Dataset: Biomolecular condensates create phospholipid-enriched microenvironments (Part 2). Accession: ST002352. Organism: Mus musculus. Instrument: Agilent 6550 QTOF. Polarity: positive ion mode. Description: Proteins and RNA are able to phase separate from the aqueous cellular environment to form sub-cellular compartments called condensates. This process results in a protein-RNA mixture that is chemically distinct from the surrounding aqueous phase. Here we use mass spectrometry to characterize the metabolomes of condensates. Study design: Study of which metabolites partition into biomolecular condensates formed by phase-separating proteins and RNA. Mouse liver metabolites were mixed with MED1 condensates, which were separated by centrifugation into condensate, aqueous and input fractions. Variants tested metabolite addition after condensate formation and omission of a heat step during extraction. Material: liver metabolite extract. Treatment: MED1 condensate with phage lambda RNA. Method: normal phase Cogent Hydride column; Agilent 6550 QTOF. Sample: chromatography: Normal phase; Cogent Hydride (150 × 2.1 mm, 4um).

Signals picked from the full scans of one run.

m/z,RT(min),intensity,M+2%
371.3,0.63,5.4e4,-
382.0,0.63,4.8e4,-
307.1,0.65,3.1e6,2
313.2,0.65,8.1e4,-
299.2,0.65,7.5e4,-
327.3,0.65,6.4e4,-
299.2,0.65,5.6e4,-
327.3,0.65,4.7e4,-
61.0,0.68,6.1e4,-
237.1,0.68,4.9e4,-
325.3,0.68,4.9e4,-
201.1,0.70,4.5e5,-
297.3,0.70,7.2e4,-
257.2,0.70,6.2e4,-
200.1,0.70,4.8e4,-
186.1,0.70,4.3e4,-
229.1,0.70,4.3e4,25
269.2,0.71,1.1e5,-
255.2,0.71,9.6e4,-
271.2,0.73,7.4e4,-
213.2,0.75,6.8e4,27
313.3,0.76,9.5e4,-
338.3,0.78,4.3e4,-
89.1,0.80,2.3e5,-
297.2,0.80,7.7e4,-
131.1,0.80,6.2e4,-
199.2,0.80,3.9e4,-
255.2,0.81,8.6e4,-
264.1,0.81,8.1e4,-
327.3,0.81,7.3e4,-
343.3,0.81,4.6e4,-
269.2,0.83,1.1e5,-
227.2,0.83,8.7e4,-
341.3,0.83,4.9e4,-
297.3,0.85,8.1e4,-
341.3,0.85,6.3e4,-
491.3,0.86,7.7e4,-
335.0,0.86,4.0e4,-
313.2,0.88,6.3e4,-
646.3,0.90,4.4e4,-
660.3,0.90,4.3e4,-
300.3,0.90,4.0e4,-
257.2,0.93,6.2e4,-
60.0,0.94,1.3e5,-
415.2,0.94,1.1e5,-
297.3,0.94,8.2e4,-
545.3,0.94,5.2e4,-
297.3,0.96,8.1e4,-
475.3,0.96,7.0e4,-
492.3,0.96,6.1e4,-
353.3,0.96,3.9e4,-
181.1,0.96,3.8e4,-
504.3,0.98,1.1e6,5
487.3,0.98,2.3e5,-
353.2,0.98,7.5e4,-
532.4,0.98,7.5e4,25
341.3,0.98,6.6e4,-
565.3,0.98,3.8e4,-
432.2,0.99,5.9e4,-
243.2,0.99,5.4e4,-
330.3,0.99,5.3e4,-
564.4,0.99,5.2e4,-
346.3,0.99,4.3e4,-
316.2,0.99,3.8e4,-
546.4,0.99,3.7e4,-
550.3,1.01,3.8e4,-
255.2,1.09,9.2e4,-
327.3,1.09,7.4e4,-
388.3,1.09,4.1e4,-
496.3,1.11,8.0e4,-
884.5,1.11,7.6e4,23
344.3,1.11,4.2e4,-
374.3,1.11,4.1e4,-
385.3,1.13,1.4e5,15
341.3,1.13,6.6e4,-
849.5,1.13,6.1e4,26
360.3,1.13,4.3e4,-
386.3,1.13,4.2e4,-
353.3,1.13,3.8e4,-
313.3,1.14,1.0e5,-
257.2,1.16,6.7e4,-
311.3,1.16,6.5e4,-
195.1,1.16,5.4e4,-
229.1,1.16,4.6e4,-
346.3,1.16,4.4e4,-
358.3,1.16,4.1e4,-
383.4,1.16,3.8e4,-
241.2,1.18,8.9e4,-
285.2,1.18,7.4e4,-
372.3,1.18,5.2e4,-
300.3,1.18,4.2e4,-
342.3,1.18,4.2e4,-
325.3,1.18,4.1e4,-
209.2,1.18,4.0e4,-
260.2,1.18,3.9e4,-
269.2,1.19,1.2e5,-
339.3,1.19,7.8e4,-
337.3,1.19,4.7e4,-
199.1,1.19,4.1e4,-
297.3,1.21,8.6e4,-
327.3,1.21,8.1e4,-
283.2,1.21,7.8e4,-
59.1,1.21,7.2e4,-
341.3,1.21,7.2e4,-
315.3,1.21,5.8e4,-
330.3,1.21,5.4e4,-
243.2,1.21,5.3e4,-
246.2,1.21,4.5e4,-
369.3,1.21,4.5e4,-
287.2,1.21,4.4e4,-
316.3,1.21,3.7e4,-
464.3,1.23,2.8e5,8
251.0,1.23,2.0e5,-
500.3,1.23,1.5e5,9
331.1,1.23,1.4e5,10
313.3,1.23,1.1e5,28
241.2,1.23,1.1e5,-
315.1,1.23,1.1e5,-
482.3,1.23,1.0e5,9
255.2,1.23,9.7e4,-
285.2,1.23,9.3e4,-
299.3,1.23,9.3e4,-
297.3,1.23,8.4e4,-
283.3,1.23,8.0e4,-
227.2,1.23,8.0e4,-
271.2,1.23,7.9e4,-
271.2,1.23,7.3e4,-
257.2,1.23,7.0e4,-
213.1,1.23,6.5e4,-
355.3,1.23,6.1e4,-
325.3,1.23,5.9e4,-
311.3,1.23,5.6e4,-
131.1,1.23,5.6e4,-
301.2,1.23,5.4e4,19
329.1,1.23,5.2e4,24
371.3,1.23,5.2e4,-
257.2,1.23,5.1e4,-
329.3,1.23,5.0e4,25
314.3,1.23,4.7e4,-
343.3,1.23,4.7e4,-
357.3,1.23,4.5e4,-
276.2,1.23,4.5e4,-
370.3,1.23,4.4e4,-
538.3,1.23,4.4e4,-
517.3,1.23,4.4e4,-
328.3,1.23,4.3e4,-
300.3,1.23,4.2e4,-
355.3,1.23,4.1e4,-
239.2,1.23,3.9e4,-
655.3,1.23,3.9e4,-
338.3,1.23,3.9e4,-
286.2,1.23,3.8e4,-
869.4,1.28,1.1e6,17
801.6,1.28,3.7e5,16
792.6,1.28,1.6e5,17
714.6,1.28,7.3e4,-
686.6,1.28,6.9e4,-
927.4,1.28,6.0e4,22
700.6,1.28,4.4e4,-
1177.5,1.29,6.4e4,28
708.5,1.29,4.5e4,-
219.2,1.29,3.9e4,-
663.5,1.31,4.2e6,10
885.4,1.31,3.4e6,17
902.4,1.31,9.3e5,17
680.5,1.31,2.5e5,11
721.5,1.31,2.5e5,14
1345.1,1.31,1.9e5,-
1345.6,1.31,1.7e5,-
943.4,1.31,1.1e5,22
1344.6,1.31,1.0e5,-
902.9,1.31,6.6e4,-
1342.9,1.31,5.3e4,-
623.4,1.32,5.3e4,-
654.3,1.34,2.2e5,8
647.5,1.34,1.2e5,11
473.3,1.34,9.9e4,22
637.3,1.34,8.1e4,-
420.3,1.36,2.5e5,12
442.3,1.36,5.3e4,-
583.4,1.36,5.1e4,-
313.3,1.36,4.3e4,-
171.1,1.36,3.7e4,-
149.0,1.38,1.0e5,-
313.1,1.38,7.6e4,-
579.5,1.38,6.1e4,-
339.3,1.38,6.0e4,-
325.3,1.38,5.6e4,-
163.1,1.38,5.3e4,-
369.1,1.38,4.7e4,-
502.3,1.39,1.8e6,6
485.3,1.39,1.6e6,6
438.3,1.39,3.5e5,13
327.1,1.39,8.9e4,-
337.2,1.39,8.5e4,-
439.3,1.39,8.3e4,-
530.3,1.39,7.3e4,-
133.1,1.39,4.8e4,-
325.2,1.39,4.1e4,-
452.3,1.41,5.2e5,15
